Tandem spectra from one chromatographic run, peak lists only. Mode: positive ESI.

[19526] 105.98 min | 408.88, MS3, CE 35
274.9337; 122 | 318.8760; 9999 | 335.9597; 162 | 381.6654; 166

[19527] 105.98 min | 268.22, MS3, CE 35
149.1043; 164 | 184.1034; 134 | 212.1261; 9999 | 252.2479; 508

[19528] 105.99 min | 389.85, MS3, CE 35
283.6652; 6371 | 284.7890; 517 | 301.8402; 2309 | 315.7458; 572 | 345.7780; 9999 |
346.9709; 419 | 361.7088; 457 | 363.6898; 840 | 379.7395; 169

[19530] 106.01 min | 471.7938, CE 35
388.6718; 1039 | 428.7938; 607 | 430.0340; 1215 | 431.7689; 4072 | 433.8778; 6171 |
435.9908; 2959 | 449.4112; 2239 | 450.9617; 2568 | 454.1055; 9999 | 457.7164; 2328 |
463.2826; 5136 | 463.9401; 974 | 465.0726; 1130 | 466.4960; 4553

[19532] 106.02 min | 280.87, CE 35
108.9978; 150 | 218.9667; 145 | 235.0768; 524 | 239.9735; 527 | 244.9493; 251 |
249.1227; 348 | 250.8970; 421 | 253.0644; 212 | 260.8948; 253 | 262.8887; 9999 |
265.1188; 9955 | 266.0377; 281 | 271.1362; 330 | 271.9990; 226

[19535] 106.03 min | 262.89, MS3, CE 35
170.8991; 146 | 172.8717; 8422 | 174.7915; 9999 | 190.9173; 2619 | 200.9250; 293 |
208.8219; 143 | 218.9633; 3847 | 236.9085; 778 | 244.2321; 193 | 244.8620; 334

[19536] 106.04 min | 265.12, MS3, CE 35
248.9985; 9999

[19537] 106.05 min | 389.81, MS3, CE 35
283.7938; 9359 | 284.6857; 380 | 301.8153; 2995 | 315.7240; 292 | 319.9160; 288 |
345.9140; 9999 | 346.6334; 411 | 361.8002; 507 | 363.8740; 747

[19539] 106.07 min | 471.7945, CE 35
230.0393; 2265 | 343.8815; 1043 | 399.8911; 829 | 409.8790; 1398 | 425.1549; 1175 |
428.0515; 1023 | 431.0615; 2646 | 431.6828; 779 | 432.3504; 2383 | 436.3394; 709 |
448.4597; 2507 | 450.0089; 5537 | 451.1548; 3117 | 451.8451; 1964 | 453.8479; 9999 |
462.3116; 989 | 463.2212; 3862 | 465.2908; 2270

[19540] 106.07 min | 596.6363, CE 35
451.9368; 179 | 462.8111; 443 | 506.1782; 450 | 506.8223; 5712 | 507.8023; 699 |
522.7079; 9999 | 524.1129; 1618 | 525.6208; 261 | 541.2011; 542 | 547.1617; 518 |
552.7831; 185 | 561.1025; 433 | 567.2204; 280 | 573.1850; 666 | 576.3927; 674 |
578.4091; 334 | 583.4797; 914 | 587.1986; 431

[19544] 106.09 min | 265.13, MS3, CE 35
249.0754; 9999

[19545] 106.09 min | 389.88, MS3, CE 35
283.7825; 6533 | 301.7994; 3337 | 315.5849; 211 | 319.7526; 903 | 345.7462; 9999 |
346.8410; 1545 | 361.9434; 2204 | 363.6870; 2549 | 378.0067; 218

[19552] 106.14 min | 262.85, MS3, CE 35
172.8050; 9999 | 174.7716; 7260 | 190.9460; 497 | 216.3614; 173 | 217.1426; 520 |
218.8409; 3620 | 220.7151; 215 | 232.8230; 455 | 235.1827; 423 | 244.9616; 1174

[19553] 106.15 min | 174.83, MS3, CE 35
128.8950; 9999

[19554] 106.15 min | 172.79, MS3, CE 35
128.8065; 9999

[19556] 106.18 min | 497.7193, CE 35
360.8088; 2522 | 378.3932; 4714 | 406.9707; 1921 | 408.4821; 9999 | 410.0216; 4943 |
440.1488; 5634 | 453.2620; 2929 | 453.9306; 898 | 456.9270; 4592 | 460.2710; 2934 |
461.4260; 1896 | 468.3836; 7402 | 474.6506; 8305 | 478.9794; 4797 | 479.7603; 4917 |
483.9192; 7314 | 487.1688; 4797 | 488.3563; 5136

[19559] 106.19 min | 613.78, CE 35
307.3171; 1064 | 443.2080; 3745 | 523.9485; 9999 | 541.4419; 5454 | 542.6947; 2693 |
553.7636; 4643 | 565.3808; 3686 | 572.4146; 946 | 573.0737; 1470 | 576.8632; 6142 |
585.1713; 2478 | 599.3357; 827

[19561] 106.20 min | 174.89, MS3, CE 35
128.8598; 5678 | 172.8435; 9999

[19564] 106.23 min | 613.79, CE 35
309.3298; 5561 | 523.9493; 5917 | 524.6568; 3217 | 569.1860; 3205 | 576.8237; 5346 |
577.6995; 5668 | 605.4628; 9999

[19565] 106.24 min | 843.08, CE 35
545.2649; 2378 | 641.2639; 4819 | 769.4444; 4819 | 781.5903; 9877 | 805.4581; 4267 |
806.4996; 3044 | 825.4023; 5922 | 827.5193; 9999

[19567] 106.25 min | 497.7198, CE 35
261.1220; 1521 | 367.7759; 1769 | 423.7373; 1930 | 438.5055; 1855 | 450.8761; 1092 |
451.8425; 1791 | 453.8152; 2639 | 456.0681; 3938 | 456.6938; 8417 | 467.2892; 4514 |
469.2849; 7089 | 472.4495; 1140 | 474.6708; 1622 | 476.9753; 9413 | 479.5267; 3535 |
480.1364; 2012 | 482.2559; 9320 | 489.2018; 9999

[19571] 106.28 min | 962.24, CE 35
925.0923; 9999

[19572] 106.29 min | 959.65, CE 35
946.3841; 9999

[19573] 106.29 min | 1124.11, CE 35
991.0652; 9999

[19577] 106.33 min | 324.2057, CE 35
268.2326; 9999 | 280.9587; 703 | 282.8038; 487 | 287.9803; 225 | 306.8431; 152

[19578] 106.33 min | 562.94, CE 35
407.0358; 3571 | 489.9740; 4387 | 518.9222; 752 | 525.3698; 6430 | 534.5912; 4502 |
535.7148; 1687 | 540.2451; 9999 | 545.2416; 2121 | 545.9451; 2231 | 548.8793; 5864

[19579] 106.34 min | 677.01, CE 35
435.5035; 9999 | 601.8897; 3925 | 633.0295; 6025

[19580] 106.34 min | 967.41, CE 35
407.9357; 7836 | 775.7198; 4399 | 786.5938; 9999 | 824.4366; 2922 | 864.3314; 7226 |
904.6727; 7577

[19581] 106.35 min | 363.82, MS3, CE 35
201.6458; 182 | 273.7386; 366 | 291.8160; 649 | 318.8575; 9999 | 319.9073; 9740 |
337.3943; 285

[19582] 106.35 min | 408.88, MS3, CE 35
274.8501; 393 | 318.8817; 9999 | 337.0145; 454 | 348.1787; 112

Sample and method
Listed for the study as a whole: food metagenome, blank sample
Acquired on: LTQ-FT (Thermo Fisher Scientific)
Sample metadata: food: Liquid milk; organism: food metagenome
Data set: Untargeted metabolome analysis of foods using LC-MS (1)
